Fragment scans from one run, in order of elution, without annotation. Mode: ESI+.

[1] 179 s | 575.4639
199.0242/1.1
273.2196/0.9
277.2188/0.9
309.1412/0.9
321.0342/1.6
335.1785/1.0
377.0908/2.5
389.3390/1.7
433.1527/18.5
443.3502/1.2
451.8570/0.8
461.3597/3.2
515.3474/2.7
521.4193/0.9
531.2731/1.8
539.4203/1.8
539.4510/2.1
557.4535/11.8
557.4995/1.1
575.4641/100.0

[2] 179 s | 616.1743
84.0932/0.7
199.0204/0.8
264.2415/1.0
265.2472/1.1
281.2448/1.7
281.2610/0.6
282.2554/3.2
283.2419/1.0
283.2619/0.9
300.2636/0.9
317.2660/1.9
318.2723/2.5
319.2731/2.0
478.8563/0.9
479.8560/0.9
493.7977/0.6
496.1811/0.6
498.1609/1.8
537.8715/0.8
538.8669/1.7
538.8939/5.1
555.9230/2.0
557.1642/10.1
563.5007/3.8
581.5128/3.2
599.5081/3.1
601.1396/0.6
616.1769/100.0

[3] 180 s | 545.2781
165.0306/4.6
183.0410/13.9
229.0017/32.3
379.1041/10.0
433.7687/2.1
435.1684/100.0
545.2800/45.1

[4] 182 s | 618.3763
74.1005/1.1
88.0773/2.9
88.1133/30.2
119.0837/2.0
263.1291/1.7
335.1242/0.7
337.2375/5.5
338.2385/6.0
339.2550/1.2
435.1776/2.3
473.3636/0.7
531.2719/15.2
545.2851/1.0
559.1647/0.7
560.3802/0.7
573.3161/1.6
601.4716/2.0
618.3690/100.0

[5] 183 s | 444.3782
59.0631/27.2
100.1118/1.1
185.1147/2.8
307.2620/1.1
323.2251/16.3
324.2293/51.1
342.2388/3.0
345.3465/2.8
381.3700/6.2
383.2408/1.7
384.2513/15.4
384.2813/1.7
395.3094/1.7
409.3720/5.4
426.3550/1.8
427.3032/4.5
427.3698/3.1
444.3803/100.0

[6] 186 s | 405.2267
323.2241/100.0
345.2271/2.0
364.2511/16.4
405.2294/48.3

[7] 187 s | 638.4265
59.0622/11.7
279.2328/0.7
294.2026/1.1
294.2205/1.1
509.1736/1.6
582.2542/2.7
585.4904/1.4
593.3676/2.4
621.2947/3.8
621.3315/2.6
621.3522/1.7
621.4055/1.0
621.4988/1.4
638.4255/100.0

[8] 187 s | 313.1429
59.0648/2.6
65.0385/4.7
91.0546/88.9
95.0841/3.3
121.0264/4.6
149.0217/100.0
163.1490/3.2
184.1001/4.5
205.0853/19.4
239.0736/3.9
281.2470/2.8
295.2972/4.3

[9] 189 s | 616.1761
264.2348/0.9
281.2441/2.8
282.2493/1.0
283.2597/1.3
299.2532/0.6
317.2671/1.2
319.2707/0.7
479.8740/1.4
496.1955/1.2
497.2819/0.6
498.1522/1.8
498.2723/0.5
537.8747/0.9
538.8773/2.5
539.2888/0.9
543.1486/0.6
555.9117/0.9
557.1643/10.9
563.4838/1.4
580.5191/0.6
581.5010/1.5
599.5195/1.4
599.5358/0.9
616.1736/100.0

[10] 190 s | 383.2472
322.1949/2.3
323.2247/100.0
324.2279/3.1

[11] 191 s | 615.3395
97.1031/1.1
171.1009/1.1
181.1554/0.9
190.1627/0.7
236.2411/1.6
245.2199/1.7
246.2267/1.5
263.2392/5.2
264.2378/2.1
279.2263/1.3
281.2492/14.1
282.2509/15.1
299.2552/2.7
299.2786/1.0
300.2581/1.9
317.2647/8.9
317.9461/0.9
318.2715/7.6
319.2237/2.8
321.2369/0.7
330.2411/2.1
391.4032/0.8
402.3445/1.6
408.4013/0.8
441.2129/2.2
497.2845/8.3
544.4777/0.9
554.9074/1.4
555.3626/0.9
556.1571/2.7
562.4954/7.7
580.4556/1.2
580.5004/14.2
598.4185/0.9
598.5140/11.4
615.3425/100.0

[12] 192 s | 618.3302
88.1129/1.0
184.0793/1.1
219.1735/4.9
337.2376/0.5
338.2409/2.4
425.3183/0.8
559.1849/0.8
600.4634/0.9
601.5205/0.7
618.3275/100.0

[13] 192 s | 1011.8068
309.2103/3.7
635.4901/3.2
667.5188/90.3
727.5384/10.4
951.7978/1.9
1011.8093/100.0

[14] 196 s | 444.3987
59.0634/100.0
59.0871/2.7
83.0850/2.3
89.0610/2.4
100.1115/8.1
109.1017/3.3
121.0586/2.8
123.1167/4.2
133.0864/4.4
185.1141/3.5
310.2052/6.2
311.2946/27.6
315.1732/11.9
317.2742/4.5
324.2297/17.2
335.2832/3.5
363.3714/4.9
381.3720/20.5
384.2513/3.7
403.2822/6.4
409.3558/20.6
409.3690/5.8
427.2645/2.6
427.2983/11.1
427.3682/3.9

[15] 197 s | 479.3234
59.0630/34.2
88.0801/8.0
88.1135/100.0
89.1158/25.9
149.0240/4.0
443.3586/5.2
461.4222/3.5
479.3213/95.4

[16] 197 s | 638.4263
59.0619/21.3
74.0978/9.7
100.1076/6.0
165.0293/23.2
184.0772/15.3
337.0286/24.8
353.1833/28.2
354.1912/22.6
526.2223/34.2
553.4172/14.1
576.4155/7.2
582.2331/10.9
582.2761/100.0
582.3057/10.9
602.4088/38.7
603.4721/18.5
620.3965/11.2
621.3117/20.6
621.5009/3.7
621.5396/3.7

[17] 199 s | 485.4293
59.0623/1.3
83.0910/3.4
88.1132/3.9
100.1128/36.9
139.0166/1.3
140.1069/1.2
143.1547/1.5
172.0822/2.7
173.0833/2.1
221.1261/1.7
221.1534/1.7
226.1781/1.3
228.1922/1.3
268.3018/3.8
298.2827/1.9
323.2274/11.3
324.2303/17.5
326.2849/14.1
365.1459/3.2
365.2496/1.6
382.3631/10.4
384.2539/11.0
407.4026/2.3
425.2160/2.3
425.2451/6.3
425.2797/2.3
432.3837/3.9
436.3461/1.8
443.2622/3.5
444.2555/33.4
450.3715/7.3
450.4107/3.1
468.3391/1.4
468.3536/2.1
468.4089/1.8
485.4295/100.0

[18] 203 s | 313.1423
91.0550/56.1
100.1090/4.8
137.1022/2.1
149.0217/100.0
183.1083/3.2
205.0861/34.2
212.1216/3.5
239.0680/4.6
296.1557/2.1

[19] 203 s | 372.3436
57.0698/2.1
59.0620/2.3
59.0678/0.8
88.1136/6.9
95.0897/2.1
98.0998/1.1
100.1105/1.1
102.1282/0.8
109.1032/1.1
116.1088/8.5
134.1232/1.3
166.0729/3.9
229.0435/1.7
265.9274/1.8
269.2764/2.7
283.2595/2.8
297.2834/8.5
312.1479/1.0
319.3419/3.9
337.3452/5.1
337.3600/1.0
355.1112/29.4
355.2380/9.3
355.3201/7.8
355.3430/1.0
355.3710/4.1
372.3487/100.0

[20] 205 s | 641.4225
111.0921/2.4
219.1747/100.0
250.1721/10.6
361.2513/8.6
406.2173/6.8
579.1829/8.2
579.2574/16.3
581.3027/5.5
581.4355/5.5
605.4612/5.6
624.4044/8.5

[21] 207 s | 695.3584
59.0622/6.3
155.0080/1.5
413.2604/2.5
580.5334/61.1
633.2000/3.0
635.2332/6.1
635.4786/21.3
677.4686/9.4
695.3564/100.0

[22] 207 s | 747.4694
163.1162/2.7
177.0898/10.8
178.0988/2.8
276.0872/3.5
294.1060/11.1
382.1266/11.7
382.1593/2.7
438.1954/4.8
438.2200/2.9
456.2068/3.9
506.1884/41.0
562.2538/37.8
600.2836/4.5
618.3182/100.0
674.3797/31.6
687.3929/3.6
730.4288/17.0
730.4537/11.9
747.4669/52.1

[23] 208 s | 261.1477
98.9761/100.0
99.9826/32.3
104.0660/2.8
140.0011/24.0
141.0067/7.1
142.0929/13.2
145.1026/3.3
152.1047/3.4
158.9963/50.6
159.0331/18.6
159.9986/43.5
160.0379/12.2
160.0485/3.5
177.0111/3.7
177.0637/3.7
200.0200/3.3
200.0335/5.9
201.0301/32.7
201.0632/19.6
202.0638/3.9
208.1703/18.0
216.1102/6.1
219.8674/6.2
220.0554/8.2
220.1113/4.1
226.1409/8.3
226.1767/10.4
243.1148/17.3
244.1262/13.0
244.1855/6.5

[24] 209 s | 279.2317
81.0719/2.4
88.1123/10.3
98.9756/26.3
121.0264/3.8
149.0226/100.0
158.9952/31.7
159.0325/12.2
171.0318/2.4
173.0516/5.1
201.0448/49.7
205.0863/11.7
219.0172/10.2
219.0541/8.1
219.0885/2.4
279.2328/9.1

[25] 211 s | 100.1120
53.0415/3.1
55.0574/94.6
58.0671/2.4
59.0658/3.0
83.0867/89.0
100.1135/100.0

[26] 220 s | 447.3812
57.0719/2.8
59.0618/0.6
95.0883/1.1
109.1046/1.4
149.0144/1.0
149.0259/2.2
165.0935/1.7
166.0982/1.4
181.0264/4.6
296.2331/0.9
348.3267/5.4
364.2159/0.5
364.2321/3.4
387.2256/0.5
406.3009/1.1
406.3293/1.1
411.2411/1.6
429.3694/5.9
429.4130/0.5
430.3335/7.3
447.3777/100.0

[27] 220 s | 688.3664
89.0656/1.4
105.0712/9.7
119.0520/3.2
133.0851/14.8
149.0226/5.5
167.0345/8.6
177.1063/2.1
184.0690/6.5
203.0844/2.7
221.1398/2.2
383.2075/4.7
389.1708/3.8
391.1865/1.9
391.2820/11.1
391.3037/3.2
395.1998/1.9
411.1885/5.9
413.2163/2.9
415.2386/7.9
415.2602/2.0
431.2057/4.7
431.2301/24.6
483.1807/2.1
503.3042/45.4
511.2478/4.7
533.2737/2.2
549.2672/14.3
551.2619/3.8
551.2883/23.0
625.4094/9.7
626.4341/4.8
671.3033/22.9
671.3304/15.4
671.3465/28.5
671.4474/11.3
688.3730/100.0

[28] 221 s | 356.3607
57.0769/10.0
59.0626/100.0
74.0977/6.4
88.1144/23.4
95.0875/4.3
98.1039/5.8
100.1146/5.9
102.0972/6.0
121.0694/6.5
121.1040/6.5
123.1149/7.4
156.0987/5.5
165.0892/15.2
189.1266/4.1
227.1227/20.0
249.1812/28.0
253.1472/18.8
255.1383/4.7
296.1105/2.5
298.3248/2.5
303.3088/2.6
321.2791/26.5
325.3301/8.0
339.3208/28.0
339.3348/25.8

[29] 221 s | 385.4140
59.0637/6.2
88.0730/3.3
88.0808/2.5
88.1137/100.0
109.1001/2.9
159.1207/3.5
173.0755/3.7
298.3036/12.7
324.3291/5.0
367.3528/2.7
368.2454/4.0
368.2839/2.7
368.3635/10.7
368.3963/4.0
385.4149/35.4

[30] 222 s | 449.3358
59.0630/71.1
417.3292/3.6
449.3378/100.0

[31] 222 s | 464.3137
74.0978/14.7
165.0886/2.7
181.0243/12.7
423.3204/22.6
429.3737/4.2
446.4072/2.1
447.2845/100.0
447.3545/2.7
447.3820/3.4
464.3108/34.8

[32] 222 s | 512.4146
88.1134/0.9
89.0586/5.2
133.0640/0.7
133.0847/7.6
177.0972/10.8
221.1465/1.2
283.1762/2.3
317.3057/0.9
327.2021/34.7
431.3589/0.7
449.3689/1.8
452.3238/3.3
467.3694/1.3
471.2626/1.1
471.2979/1.5
495.3809/10.7
495.4110/1.9
510.7791/3.9
512.4103/100.0

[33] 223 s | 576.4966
279.2316/35.1
305.2479/2.9
333.2804/2.2
403.3536/2.3
417.3704/4.2
447.3450/2.8
461.3713/2.1
523.4498/9.8
531.2672/2.4
541.4646/15.0
558.4598/5.2
559.4713/100.0

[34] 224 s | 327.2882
57.0734/4.6
77.0424/8.9
83.0899/9.2
84.0812/4.6
88.1107/13.9
98.9844/100.0
100.1147/14.5
102.0926/4.8
127.0863/13.7
151.0693/11.2
152.0616/27.0
153.0660/21.5
155.0799/13.8
168.0604/13.5
171.0810/6.6
174.9909/70.8
184.0897/4.1
184.1127/4.1
197.1517/4.3
215.0260/38.5
220.8839/4.5
228.0924/22.9
233.0336/10.3
240.1695/6.3
250.9961/47.5
251.0205/5.9
251.0529/26.7
253.1156/6.4
309.1885/7.1
309.2671/11.8
309.2805/21.9
310.1668/21.3
310.2441/3.6
310.2553/5.3
310.3095/16.0
327.2850/59.1

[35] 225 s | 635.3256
59.0646/1.3
59.0701/0.6
163.1078/0.7
163.1190/1.4
173.0931/0.6
219.1705/3.1
223.0445/1.6
241.2019/5.0
245.1427/2.2
271.1961/3.2
279.1154/2.6
335.1726/2.0
361.0943/2.1
411.0672/1.7
417.1577/2.8
467.1410/7.1
523.1669/2.5
523.2029/17.9
573.1862/2.6
579.2622/24.8
597.2850/1.3
597.4144/0.7
617.2014/0.7
618.1854/3.4
635.3261/100.0

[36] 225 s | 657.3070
219.1718/1.5
317.1775/0.9
319.1960/1.1
341.2028/0.6
557.1688/0.8
597.4172/27.8
616.1611/9.8
616.1868/9.0
616.4233/1.3
619.4151/1.7
619.4448/1.7
621.4016/2.5
621.4346/4.9
621.4656/1.3
640.4072/2.8
657.3065/100.0

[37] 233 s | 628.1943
207.0323/5.2
223.0630/22.9
241.0742/3.5
266.9977/19.4
281.0504/19.7
297.0814/7.4
341.0174/16.7
355.0684/88.6
371.0999/100.0
389.1123/2.4
429.0858/14.1
445.1191/27.0
593.1502/7.3
611.1666/6.6
611.3159/2.7
628.1923/71.1

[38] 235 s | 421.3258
59.0661/1.3
67.0532/1.0
79.0516/1.3
84.0836/0.7
133.0968/2.5
143.1532/4.5
239.1469/0.8
242.9521/1.1
256.9922/3.1
257.0066/1.4
295.1640/1.3
300.9940/0.9
305.2432/1.3
313.9996/3.8
314.0081/0.9
319.2041/1.3
320.2028/1.3
326.0477/1.8
338.1762/1.4
344.0467/2.3
363.1877/0.9
385.3531/2.9
386.3619/6.3
403.3520/1.8
403.3730/2.5
421.3272/100.0

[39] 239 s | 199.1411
54.9929/9.8
56.9732/3.7
57.9391/13.8
74.0976/13.7
84.0854/3.0
87.0563/4.6
98.9654/24.1
98.9765/100.0
111.0814/3.5
115.0485/5.3
116.9486/13.4
129.1075/5.6
138.9615/3.9
140.0031/19.5
140.0392/5.9
140.0702/9.8
157.0956/23.8
157.1056/4.1
157.9745/79.2
158.0132/43.2
158.0602/6.2
181.0210/2.2
181.0347/3.3
182.0755/15.6
199.1427/92.7

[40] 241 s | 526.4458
88.1130/51.6
89.0595/3.1
89.0680/1.2
100.1131/1.6
103.0427/3.1
131.0674/1.5
133.0895/2.1
177.1097/4.4
184.0702/1.1
185.0770/2.1
186.0800/1.1
191.0864/1.1
235.1246/1.2
254.1166/1.2
295.1653/1.3
327.2011/7.5
341.1808/25.0
391.2976/2.0
413.2666/6.0
435.3511/2.2
473.4337/9.2
491.4131/1.7
491.4412/10.9
508.4013/1.2
508.4682/3.5
509.3869/5.6
509.4095/8.0
526.4420/100.0

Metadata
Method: positive mode
Run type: pooled QC
Study: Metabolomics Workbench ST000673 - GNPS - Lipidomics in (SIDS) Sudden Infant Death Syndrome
